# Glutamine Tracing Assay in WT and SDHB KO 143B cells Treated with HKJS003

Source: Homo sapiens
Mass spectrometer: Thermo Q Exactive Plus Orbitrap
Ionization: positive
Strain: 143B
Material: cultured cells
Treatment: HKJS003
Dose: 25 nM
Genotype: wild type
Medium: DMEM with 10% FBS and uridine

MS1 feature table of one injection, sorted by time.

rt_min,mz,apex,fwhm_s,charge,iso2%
5.91,139.098,3.0e4,9,-,-
5.93,248.149,2.8e5,14,-,-
5.93,211.069,7.8e4,13,-,-
5.93,198.105,7.7e4,14,-,-
5.93,186.149,6.3e4,20,-,-
5.93,87.056,4.3e4,55,-,-
5.93,84.064,3.4e4,43,-,-
5.93,240.062,3.0e4,6,-,-
5.96,222.112,5.5e4,30,-,-
5.96,377.229,5.0e4,28,-,-
5.96,174.124,3.9e4,14,-,-
5.96,468.390,2.5e4,17,-,-
5.98,324.217,2.6e4,9,-,-
6.01,192.024,1.7e5,14,-,-
6.01,74.101,5.6e4,9,-,-
6.01,200.165,3.4e4,30,-,-
6.01,148.087,2.6e4,26,-,-
6.03,160.108,3.8e4,16,-,-
6.03,150.128,3.6e4,39,-,-
6.03,234.185,3.5e4,35,-,-
6.03,275.102,3.0e4,10,-,-
6.03,115.095,2.9e4,26,-,-
6.03,105.070,2.6e4,12,-,-
6.05,124.041,1.1e5,42,-,-
6.05,121.040,7.0e4,17,-,-
6.05,100.051,6.9e4,88,-,-
6.05,253.119,5.8e4,19,-,-
6.05,271.133,5.2e4,10,-,-
6.05,227.064,4.6e4,10,-,-
6.05,152.082,4.6e4,158,-,-
6.05,322.187,4.6e4,17,-,-
6.05,237.087,3.6e4,16,-,-
6.05,167.082,3.6e4,35,-,-
6.05,388.254,3.4e4,49,-,-
6.05,760.585,2.9e4,15,-,-
6.05,102.067,2.9e4,39,-,-
6.08,105.045,8.5e4,16,-,-
6.08,137.082,4.5e4,113,-,-
6.08,289.274,3.9e4,51,-,-
6.08,708.512,3.1e4,45,-,-
6.08,117.066,2.9e4,9,-,-
6.08,246.152,2.9e4,9,-,-
6.08,119.016,2.7e4,6,-,-
6.08,123.117,2.6e4,13,-,-
6.08,283.175,2.5e4,15,-,-
6.10,78.956,6.5e4,59,-,-
6.10,228.098,4.5e4,16,-,-
6.10,412.189,2.8e4,32,-,-
6.10,512.416,2.5e4,15,-,-
6.13,113.048,1.4e5,16,-,-
6.13,282.049,7.5e4,15,-,-
6.13,267.072,7.0e4,16,-,-
6.13,166.975,4.2e4,28,-,-
6.13,149.082,3.9e4,36,-,-
6.13,536.374,3.8e4,17,-,-
6.13,168.102,3.8e4,48,-,-
6.13,184.072,3.1e4,7,-,-
6.13,205.119,2.9e4,13,-,-
6.13,343.131,2.3e4,13,-,-
6.15,244.093,3.0e5,15,1,-
6.15,138.055,1.5e5,17,-,-
6.15,178.087,9.0e4,17,-,-
6.15,150.078,6.8e4,39,-,-
6.15,198.017,4.5e4,55,-,-
6.15,140.959,4.5e4,20,-,-
6.15,163.033,3.1e4,9,-,-
6.15,234.222,3.0e4,12,-,-
6.15,202.918,2.9e4,12,-,-
6.15,198.186,2.5e4,19,-,-
6.18,245.090,7.3e4,15,-,-
6.18,157.061,5.9e4,16,-,-
6.18,120.973,5.6e4,25,-,-
6.18,760.221,4.9e4,55,-,-
6.18,164.144,2.2e4,7,-,-
6.18,180.067,1.9e4,7,-,-
6.20,170.118,1.2e5,16,-,-
6.20,186.944,7.7e4,22,-,-
6.20,400.244,4.1e4,32,-,-
6.20,191.129,3.0e4,16,-,-
6.20,149.096,2.7e4,12,-,-
6.25,164.930,3.7e4,33,-,-
6.25,301.142,3.4e4,15,-,-
6.25,220.926,2.9e4,10,-,-
6.25,250.892,2.8e4,19,-,-
6.25,211.133,2.4e4,13,-,-
6.27,144.928,2.8e5,26,-,-
6.27,182.048,1.2e5,15,-,-
6.27,194.049,9.5e4,22,-,-
6.27,122.007,9.2e4,25,-,-
6.27,105.045,8.5e4,13,-,-
6.27,212.033,7.0e4,28,-,-
6.27,168.946,5.4e4,25,-,-
6.27,192.124,3.5e4,15,-,-
6.27,275.091,3.5e4,20,-,-
6.27,143.154,3.0e4,16,-,-
6.27,367.144,3.0e4,7,-,-
6.27,155.107,2.6e4,13,-,-
6.27,120.066,2.6e4,19,-,-
6.27,198.113,2.5e4,10,-,-
6.27,283.130,2.4e4,10,-,-
6.30,187.108,1.8e5,22,-,-
6.30,126.055,3.9e4,38,-,-
6.30,170.081,2.9e4,30,-,-
6.30,160.133,2.9e4,13,-,-
6.30,165.071,2.6e4,16,-,-
6.30,184.133,2.6e4,22,-,-
6.32,204.135,1.8e5,13,-,-
6.32,234.918,4.4e4,20,-,-
6.32,168.077,3.8e4,39,-,-
6.32,436.342,3.4e4,10,-,-
6.32,166.098,3.4e4,45,-,-
6.32,171.102,2.5e4,10,-,-
6.32,210.113,2.4e4,13,-,-
6.34,73.077,2.2e5,6,-,-
6.34,118.123,1.4e5,56,-,-
6.34,130.123,1.1e5,9,-,-
6.34,120.102,8.1e4,6,-,-
6.34,220.041,7.3e4,22,-,-
6.34,183.149,5.1e4,77,-,-
6.34,160.902,4.1e4,29,-,-
6.34,230.175,3.6e4,29,-,-
6.34,296.052,3.6e4,26,-,-
6.34,194.068,3.3e4,12,-,-
6.34,168.113,3.0e4,25,-,-
6.34,96.064,2.6e4,14,-,-
6.37,237.185,3.3e4,33,-,-
6.37,163.123,3.1e4,19,-,-
6.39,148.097,2.2e5,22,-,-
6.39,130.164,5.7e4,23,-,-
6.39,380.337,4.4e4,10,-,-
6.39,267.159,4.0e4,32,-,-
6.39,236.060,3.0e4,19,-,-
6.39,141.091,2.6e4,13,-,-
6.39,702.536,2.3e4,12,-,-
6.42,118.082,1.0e5,17,-,-
6.42,151.035,7.7e4,55,-,-
6.42,288.228,4.9e4,13,-,-
6.42,260.053,4.6e4,14,-,-
6.42,174.039,4.4e4,16,-,-
6.42,149.060,3.9e4,32,-,-
6.42,163.098,3.7e4,32,-,-
6.42,232.170,3.6e4,36,-,-
6.42,308.091,2.9e4,16,-,-
6.44,245.076,1.8e5,16,-,-
6.44,127.050,1.5e5,12,-,-
6.44,221.075,1.5e5,22,-,-
6.44,256.059,6.4e4,25,-,-
6.44,193.122,6.0e4,25,-,-
6.44,142.098,4.0e4,38,-,-
6.44,536.374,3.9e4,14,-,-
6.44,268.015,3.6e4,17,-,-
6.44,188.129,3.3e4,33,-,-
6.44,141.066,2.9e4,17,-,-
6.47,258.072,6.8e4,13,-,-
6.47,319.109,6.2e4,14,-,-
6.47,198.124,5.9e4,25,-,-
6.47,178.024,4.9e4,13,-,-
6.47,220.206,4.0e4,48,-,-
6.47,185.117,3.8e4,61,-,-
6.47,194.103,3.6e4,13,-,-
6.47,224.107,3.3e4,14,-,-
6.47,229.118,3.1e4,13,-,-
6.49,257.057,6.1e4,17,-,-
6.49,104.037,4.4e4,55,-,-
6.49,445.165,4.2e4,26,-,-
6.49,218.017,3.5e4,12,-,-
6.49,97.065,3.3e4,23,-,-
6.51,159.113,2.6e5,14,-,-
6.51,288.203,2.1e5,16,-,-
6.51,298.161,1.7e5,12,-,-
6.51,140.068,1.1e5,13,-,-
6.51,217.118,8.2e4,19,-,-
6.51,291.085,6.8e4,12,-,-
6.51,396.196,6.5e4,10,-,-
6.51,263.134,6.5e4,29,-,-
6.51,204.087,6.1e4,38,-,-
6.51,103.087,6.0e4,101,-,-
6.51,313.067,6.0e4,12,-,-
6.51,163.047,5.6e4,13,-,-
6.51,238.086,5.3e4,13,-,-
6.51,314.139,5.0e4,9,-,-
6.51,314.065,4.3e4,10,-,-
6.51,74.101,4.0e4,20,-,-
6.51,337.144,3.8e4,16,-,-
6.51,336.121,3.6e4,9,-,-
6.51,169.097,3.6e4,38,-,-
6.51,687.202,3.5e4,38,-,-
6.51,356.218,3.4e4,9,-,-
6.51,127.073,3.1e4,14,-,-
6.51,248.237,3.1e4,33,-,-
6.51,236.165,3.0e4,17,-,-
6.51,172.147,2.7e4,33,-,-
6.51,264.125,2.6e4,14,-,-
6.54,129.103,2.6e5,26,-,-
6.54,320.143,1.8e5,13,-,-
6.54,301.111,1.3e5,12,-,-
6.54,117.068,9.9e4,6,-,-
6.54,156.077,9.7e4,20,-,-
6.54,374.214,8.9e4,9,-,-
6.54,418.177,8.4e4,12,-,-
